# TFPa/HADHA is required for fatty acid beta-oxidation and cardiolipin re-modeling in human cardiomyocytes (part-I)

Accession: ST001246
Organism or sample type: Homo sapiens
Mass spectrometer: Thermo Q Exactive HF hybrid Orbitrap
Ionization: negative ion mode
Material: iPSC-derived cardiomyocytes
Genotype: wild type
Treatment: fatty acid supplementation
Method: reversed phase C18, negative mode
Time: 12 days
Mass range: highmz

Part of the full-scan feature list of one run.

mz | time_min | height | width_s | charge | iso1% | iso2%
1587.156 | 6.36 | 2.1e4 | 3 | 1 | 72 | -
1317.120 | 6.36 | 1.2e5 | 3 | 1 | 93 | 41
1886.338 | 6.36 | 8.2e4 | 3 | 1 | 121 | 72
1291.862 | 6.36 | 7.3e4 | 5 | 1 | 73 | -
1554.230 | 6.36 | 3.2e4 | 3 | 1 | 79 | -
1700.223 | 6.36 | 2.2e4 | 3 | 1 | 100 | -
1971.323 | 6.36 | 2.0e4 | 3 | - | - | -
1293.869 | 6.37 | 2.6e4 | 5 | - | - | -
1200.762 | 6.37 | 2.1e4 | 4 | - | - | -
1283.767 | 6.37 | 1.9e4 | 3 | 1 | 40 | -
1335.130 | 6.38 | 2.8e4 | 4 | 1 | 86 | 34
1214.777 | 6.38 | 8.1e4 | 4 | 1 | 92 | -
1940.409 | 6.38 | 3.3e4 | 3 | 1 | 113 | 64
1296.781 | 6.38 | 3.1e4 | 3 | 1 | 70 | 29
1356.802 | 6.38 | 2.0e4 | 3 | 1 | 75 | 24
1260.782 | 6.38 | 1.2e5 | 4 | 1 | 67 | 28
1342.787 | 6.38 | 2.6e4 | 4 | 1 | 78 | 26
1282.763 | 6.38 | 2.5e4 | 3 | - | - | -
1250.752 | 6.38 | 3.3e4 | 3 | 1 | 100 | 78
1201.765 | 6.39 | 2.0e4 | 3 | 1 | 40 | -
1235.770 | 6.39 | 3.7e4 | 4 | - | - | -
1545.208 | 6.39 | 2.2e4 | 3 | 1 | 33 | -
1246.772 | 6.39 | 2.0e4 | 3 | - | - | -
1450.160 | 6.40 | 8.0e4 | 2 | 1 | 81 | 44
1504.108 | 6.40 | 5.6e4 | 5 | - | - | -
1361.146 | 6.40 | 2.5e4 | 3 | 1 | 86 | -
1270.764 | 6.40 | 1.6e4 | 4 | - | - | -
1249.786 | 6.40 | 4.9e4 | 4 | - | - | -
1543.195 | 6.40 | 3.9e4 | 3 | 1 | 75 | -
1236.771 | 6.40 | 1.8e4 | 4 | - | - | -
1836.325 | 6.40 | 8.0e4 | 3 | - | - | -
1248.783 | 6.40 | 6.6e4 | 4 | - | - | -
1234.767 | 6.40 | 5.2e4 | 4 | - | - | -
1505.113 | 6.40 | 5.2e4 | 5 | - | - | -
1918.335 | 6.40 | 1.9e4 | 3 | 1 | 102 | 71
1478.090 | 6.40 | 1.7e4 | 5 | 1 | 93 | -
1330.785 | 6.40 | 1.6e4 | 3 | 1 | 67 | -
1838.331 | 6.41 | 5.2e4 | 3 | 1 | 44 | -
1542.190 | 6.41 | 4.5e4 | 2 | - | - | -
1347.155 | 6.41 | 3.2e4 | 3 | 1 | 38 | -
